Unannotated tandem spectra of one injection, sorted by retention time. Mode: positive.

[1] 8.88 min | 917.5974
216.063 = 7%
266.282 = 14%
284.293 = 10%
308.294 = 9%
339.288 = 100%
340.292 = 21%
419.255 = 7%
420.285 = 11%
438.296 = 63%
439.299 = 15%
462.297 = 25%
480.308 = 89%
481.310 = 25%
482.312 = 6%

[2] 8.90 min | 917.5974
155.010 = 9%
216.062 = 13%
266.283 = 18%
284.293 = 11%
339.288 = 100%
340.292 = 26%
419.257 = 11%
420.284 = 7%
438.297 = 68%
439.300 = 19%
462.297 = 21%
463.302 = 12%
480.307 = 89%
481.310 = 23%

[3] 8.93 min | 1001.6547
104.107 = 10%
184.073 = 19%
480.343 = 6%
504.343 = 5%
522.355 = 100%
523.357 = 27%
524.361 = 5%

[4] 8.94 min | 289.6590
104.105 = 47%
125.001 = 36%
166.062 = 32%
170.913 = 39%
184.073 = 100%
196.930 = 59%
210.967 = 36%
214.939 = 67%
222.944 = 28%
226.940 = 31%
237.993 = 72%
240.100 = 54%
252.953 = 34%
256.001 = 99%

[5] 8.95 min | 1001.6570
104.107 = 10%
184.073 = 16%
480.342 = 6%
504.342 = 5%
522.354 = 100%
523.357 = 27%
524.359 = 6%

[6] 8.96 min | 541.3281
104.107 = 31%
146.981 = 19%
339.287 = 21%
485.263 = 100%
486.266 = 11%
504.344 = 6%

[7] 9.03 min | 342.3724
105.110 = 4%
155.143 = 10%
160.121 = 4%
163.146 = 4%
184.071 = 6%
184.208 = 5%
186.222 = 11%
196.931 = 3%
237.986 = 4%
255.135 = 4%
283.266 = 4%
301.335 = 4%
326.141 = 4%
342.371 = 100%

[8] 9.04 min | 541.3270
104.107 = 37%
146.981 = 14%
339.287 = 17%
340.291 = 4%
475.211 = 4%
485.261 = 100%
486.270 = 10%
504.344 = 7%

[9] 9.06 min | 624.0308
477.988 = 5%
540.004 = 13%
622.029 = 100%

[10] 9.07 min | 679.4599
104.106 = 15%
184.076 = 9%
192.954 = 7%
240.116 = 7%
313.269 = 9%
339.287 = 8%
354.203 = 7%
478.696 = 7%
485.266 = 16%
486.264 = 8%
544.337 = 11%
564.294 = 7%
676.524 = 12%
679.459 = 100%

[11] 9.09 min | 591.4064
184.072 = 6%
217.199 = 3%
240.097 = 3%
297.925 = 2%
314.029 = 3%
317.207 = 8%
318.213 = 4%
327.208 = 2%
339.284 = 3%
351.187 = 3%
475.253 = 3%
488.211 = 4%
589.351 = 4%
591.406 = 100%

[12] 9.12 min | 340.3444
95.080 = 5%
113.091 = 6%
155.137 = 100%
156.140 = 8%
186.213 = 12%
187.217 = 6%
340.344 = 17%

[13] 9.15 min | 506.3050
104.104 = 26%
119.079 = 8%
124.996 = 15%
181.020 = 16%
184.066 = 100%
240.090 = 9%
292.298 = 8%
334.297 = 11%
337.263 = 8%
365.292 = 23%
366.292 = 11%
447.213 = 9%
503.336 = 62%
504.338 = 39%

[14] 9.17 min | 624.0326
477.987 = 5%
540.005 = 12%
622.029 = 100%

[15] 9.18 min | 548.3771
104.108 = 16%
125.001 = 5%
184.075 = 100%
185.077 = 9%
258.111 = 4%
530.366 = 4%
548.376 = 16%

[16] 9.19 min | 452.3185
113.002 = 27%
155.010 = 7%
169.027 = 37%
170.031 = 6%
175.147 = 7%
280.302 = 100%
281.306 = 17%
298.316 = 24%
299.320 = 7%
313.272 = 7%
337.277 = 18%
338.281 = 16%
434.304 = 7%
452.318 = 9%

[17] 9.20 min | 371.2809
120.984 = 6%
136.926 = 6%
159.116 = 6%
176.988 = 6%
189.023 = 6%
259.952 = 6%
265.996 = 6%
285.171 = 6%
287.961 = 6%
288.930 = 10%
297.991 = 6%
303.731 = 8%
333.187 = 6%
371.279 = 100%

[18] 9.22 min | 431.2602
80.927 = 12%
91.060 = 14%
109.100 = 17%
113.002 = 45%
133.100 = 22%
154.940 = 12%
169.028 = 100%
285.168 = 14%
317.211 = 15%
330.128 = 15%
339.116 = 13%
369.171 = 15%
369.201 = 13%
429.287 = 34%

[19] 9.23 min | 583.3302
79.046 = 12%
98.985 = 22%
155.013 = 100%
156.019 = 17%
213.967 = 12%
285.283 = 16%
317.069 = 20%
317.209 = 30%
330.102 = 12%
341.311 = 42%
342.314 = 14%
455.987 = 12%
558.017 = 34%
559.012 = 14%

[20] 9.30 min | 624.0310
477.987 = 5%
540.005 = 11%
558.015 = 5%
622.029 = 100%

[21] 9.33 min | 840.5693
146.982 = 21%
341.304 = 14%
342.305 = 6%
487.278 = 45%
488.282 = 10%
545.344 = 4%
546.351 = 100%
547.352 = 28%
548.354 = 9%
639.283 = 6%

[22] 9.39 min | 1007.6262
104.108 = 9%
184.073 = 54%
310.308 = 11%
341.304 = 100%
342.307 = 34%
421.269 = 19%
464.312 = 25%
482.322 = 97%
483.324 = 25%
506.362 = 8%
524.370 = 90%
525.373 = 34%
526.308 = 10%
526.372 = 7%

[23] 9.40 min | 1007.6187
104.106 = 15%
184.071 = 24%
341.301 = 27%
342.304 = 8%
464.307 = 13%
482.318 = 34%
483.323 = 9%
506.354 = 7%
524.364 = 100%
525.367 = 34%
526.291 = 6%
526.371 = 9%

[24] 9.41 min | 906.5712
198.053 = 5%
216.061 = 10%
310.306 = 8%
311.308 = 5%
341.251 = 5%
341.300 = 100%
342.303 = 33%
343.308 = 5%
421.264 = 7%
422.264 = 11%
464.308 = 21%
465.308 = 10%
482.316 = 72%
483.320 = 15%

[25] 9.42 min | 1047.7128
104.105 = 10%
184.070 = 21%
524.360 = 100%
525.363 = 24%
526.366 = 5%
1047.711 = 11%

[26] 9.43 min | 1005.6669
104.105 = 7%
184.070 = 19%
341.297 = 6%
482.312 = 4%
506.349 = 5%
524.360 = 100%
525.362 = 24%
526.365 = 5%

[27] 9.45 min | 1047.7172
104.106 = 12%
184.070 = 20%
524.363 = 100%
525.365 = 24%
1047.717 = 11%

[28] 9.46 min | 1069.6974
104.106 = 28%
487.270 = 32%
488.272 = 11%
489.275 = 4%
524.361 = 6%
546.343 = 100%
547.346 = 32%
548.349 = 6%
1069.698 = 17%

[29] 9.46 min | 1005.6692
104.105 = 10%
184.069 = 17%
341.298 = 5%
506.350 = 5%
524.360 = 100%
525.364 = 35%
526.369 = 7%

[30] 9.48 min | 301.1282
104.102 = 37%
112.986 = 52%
124.994 = 41%
133.097 = 23%
136.925 = 62%
154.933 = 43%
162.941 = 18%
180.949 = 27%
184.066 = 100%
192.949 = 20%
210.958 = 31%
254.984 = 18%
299.336 = 39%
301.127 = 32%

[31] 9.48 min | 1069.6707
104.103 = 30%
184.067 = 6%
487.258 = 35%
488.260 = 8%
524.349 = 15%
546.329 = 100%
547.331 = 24%
622.005 = 5%
1069.667 = 10%

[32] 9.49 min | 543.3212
104.103 = 30%
146.975 = 15%
184.065 = 5%
341.289 = 23%
487.257 = 100%
488.260 = 9%
506.338 = 7%

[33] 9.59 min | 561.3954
152.981 = 2%
161.958 = 3%
163.932 = 2%
221.072 = 3%
235.994 = 2%
238.293 = 3%
270.923 = 2%
271.981 = 2%
301.142 = 3%
324.134 = 2%
461.185 = 3%
463.200 = 3%
477.232 = 3%
561.395 = 100%

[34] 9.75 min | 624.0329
477.988 = 4%
540.005 = 12%
622.029 = 100%

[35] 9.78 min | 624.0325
477.988 = 5%
540.005 = 13%
558.014 = 5%
622.029 = 100%

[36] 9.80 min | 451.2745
95.084 = 4%
107.083 = 5%
109.099 = 4%
112.998 = 67%
135.115 = 7%
169.024 = 97%
187.034 = 11%
339.285 = 100%
340.286 = 25%

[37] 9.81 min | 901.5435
112.998 = 18%
129.102 = 5%
169.024 = 90%
170.026 = 5%
187.032 = 13%
265.249 = 7%
339.285 = 100%
340.287 = 28%
341.299 = 5%
433.265 = 39%
434.267 = 6%
447.239 = 9%
473.256 = 10%
474.258 = 9%

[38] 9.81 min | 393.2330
98.984 = 29%
113.012 = 9%
121.097 = 15%
149.021 = 9%
155.008 = 100%
174.985 = 16%
208.023 = 12%
223.056 = 11%
225.037 = 13%
225.058 = 9%
227.057 = 9%
249.188 = 10%
321.224 = 8%
358.318 = 12%

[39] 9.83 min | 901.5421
112.998 = 19%
169.024 = 88%
170.026 = 4%
187.035 = 14%
247.237 = 6%
265.248 = 9%
337.277 = 4%
339.284 = 100%
340.286 = 20%
433.264 = 28%
434.271 = 7%
447.243 = 5%
473.255 = 5%
474.261 = 5%

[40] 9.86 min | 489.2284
93.069 = 16%
150.944 = 32%
168.955 = 22%
184.068 = 17%
186.971 = 16%
204.986 = 20%
210.966 = 19%
224.979 = 26%
320.328 = 20%
339.222 = 36%
401.188 = 16%
433.208 = 24%
487.358 = 100%
487.410 = 21%

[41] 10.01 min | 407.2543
94.990 = 13%
112.999 = 100%
114.000 = 11%
115.004 = 11%
139.011 = 11%
145.060 = 10%
145.103 = 12%
154.124 = 24%
155.009 = 13%
169.025 = 62%
186.979 = 11%
239.235 = 9%
343.279 = 12%
405.254 = 10%

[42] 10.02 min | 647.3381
124.999 = 4%
136.953 = 4%
184.073 = 100%
185.077 = 6%
252.090 = 4%
305.271 = 4%
328.933 = 4%
341.302 = 4%
344.270 = 5%
350.267 = 4%
351.271 = 5%
503.066 = 4%
527.391 = 4%
647.338 = 52%

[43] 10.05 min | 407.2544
101.072 = 10%
113.000 = 74%
139.014 = 10%
139.970 = 9%
168.037 = 10%
169.025 = 100%
169.064 = 12%
185.005 = 9%
214.055 = 10%
230.077 = 13%
275.111 = 11%
325.277 = 11%
354.327 = 9%
373.193 = 9%

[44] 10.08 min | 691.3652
95.086 = 8%
161.048 = 11%
167.118 = 9%
181.108 = 9%
198.065 = 10%
256.929 = 10%
319.140 = 10%
355.169 = 9%
391.239 = 9%
527.165 = 9%
622.017 = 10%
646.318 = 11%
653.468 = 11%
691.367 = 100%

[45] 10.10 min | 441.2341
113.000 = 69%
137.136 = 20%
169.027 = 44%
176.990 = 100%
227.216 = 19%
241.100 = 21%
313.973 = 18%
327.289 = 81%
329.292 = 19%
337.916 = 19%
363.784 = 19%
381.146 = 22%
439.231 = 23%
441.239 = 39%

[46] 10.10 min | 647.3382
162.023 = 8%
165.163 = 8%
172.955 = 7%
184.070 = 52%
251.021 = 7%
265.004 = 8%
286.990 = 8%
288.146 = 9%
289.146 = 8%
291.231 = 10%
321.237 = 8%
527.391 = 10%
626.541 = 9%
647.338 = 100%

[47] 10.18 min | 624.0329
477.988 = 5%
540.005 = 10%
622.029 = 100%

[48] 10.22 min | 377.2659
98.984 = 11%
119.085 = 14%
131.083 = 11%
143.084 = 11%
145.099 = 11%
147.117 = 25%
149.095 = 12%
161.134 = 13%
187.148 = 13%
243.207 = 17%
259.240 = 13%
287.235 = 12%
337.205 = 19%
377.264 = 100%

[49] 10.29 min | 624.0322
477.988 = 5%
540.004 = 12%
622.029 = 100%

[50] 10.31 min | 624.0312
477.988 = 5%
540.005 = 12%
558.014 = 4%
622.029 = 100%

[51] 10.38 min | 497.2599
124.937 = 15%
124.999 = 13%
156.964 = 55%
173.020 = 11%
184.073 = 25%
212.990 = 12%
230.996 = 13%
322.346 = 14%
323.349 = 20%
329.236 = 9%
465.234 = 49%
466.244 = 8%
495.363 = 8%
497.259 = 100%

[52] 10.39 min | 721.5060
158.991 = 6%
180.117 = 6%
184.071 = 9%
224.982 = 10%
242.989 = 11%
271.159 = 6%
273.220 = 6%
460.222 = 7%
475.281 = 8%
477.223 = 8%
491.240 = 13%
495.238 = 7%
509.248 = 12%
721.505 = 100%

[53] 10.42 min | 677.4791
156.015 = 3%
177.110 = 4%
184.074 = 9%
188.119 = 4%
198.143 = 3%
209.091 = 4%
250.179 = 3%
299.189 = 4%
349.228 = 4%
351.247 = 4%
438.705 = 3%
497.291 = 4%
539.176 = 3%
677.479 = 100%

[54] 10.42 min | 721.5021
93.071 = 9%
169.024 = 14%
184.072 = 14%
263.176 = 9%
321.245 = 9%
322.126 = 10%
341.301 = 13%
425.213 = 10%
435.285 = 9%
441.271 = 12%
475.277 = 12%
497.253 = 10%
719.563 = 10%
721.506 = 100%

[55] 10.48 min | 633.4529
135.042 = 5%
136.077 = 4%
242.243 = 4%
301.141 = 6%
304.253 = 8%
342.311 = 4%
406.322 = 6%
497.253 = 6%
510.045 = 5%
533.128 = 4%
536.152 = 4%
592.816 = 4%
625.740 = 6%
633.453 = 100%

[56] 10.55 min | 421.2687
95.085 = 18%
98.985 = 29%
109.100 = 22%
113.000 = 25%
135.119 = 17%
149.025 = 23%
155.010 = 100%
169.025 = 27%
184.930 = 18%
186.928 = 26%
242.957 = 28%
244.952 = 18%
260.963 = 17%
313.292 = 16%

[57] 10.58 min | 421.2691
98.984 = 31%
112.997 = 21%
135.120 = 9%
154.940 = 9%
155.010 = 100%
156.010 = 9%
169.025 = 13%
182.959 = 9%
186.930 = 13%
206.938 = 10%
278.968 = 12%
282.970 = 10%
307.017 = 9%
326.989 = 9%

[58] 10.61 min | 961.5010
242.953 = 27%
334.935 = 42%
336.938 = 19%
341.303 = 100%
342.312 = 21%
351.947 = 21%
354.946 = 29%
509.212 = 23%
524.215 = 24%
527.220 = 23%
603.197 = 26%
604.204 = 22%
659.215 = 41%
677.246 = 22%

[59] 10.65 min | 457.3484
112.999 = 18%
115.004 = 4%
145.071 = 3%
169.026 = 7%
170.027 = 6%
171.031 = 4%
285.272 = 7%
304.039 = 2%
319.033 = 3%
341.304 = 4%
342.308 = 16%
343.309 = 8%
448.918 = 3%
457.348 = 100%

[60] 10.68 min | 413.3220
103.052 = 4%
111.980 = 3%
137.129 = 3%
140.000 = 3%
158.984 = 3%
190.960 = 3%
216.008 = 3%
236.257 = 3%
297.993 = 4%
313.293 = 3%
333.171 = 3%
357.315 = 3%
411.221 = 5%
413.322 = 100%

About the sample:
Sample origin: Homo sapiens
Mass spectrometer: maXis
Sample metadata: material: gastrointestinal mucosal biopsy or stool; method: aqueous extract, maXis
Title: Human dataset
Repository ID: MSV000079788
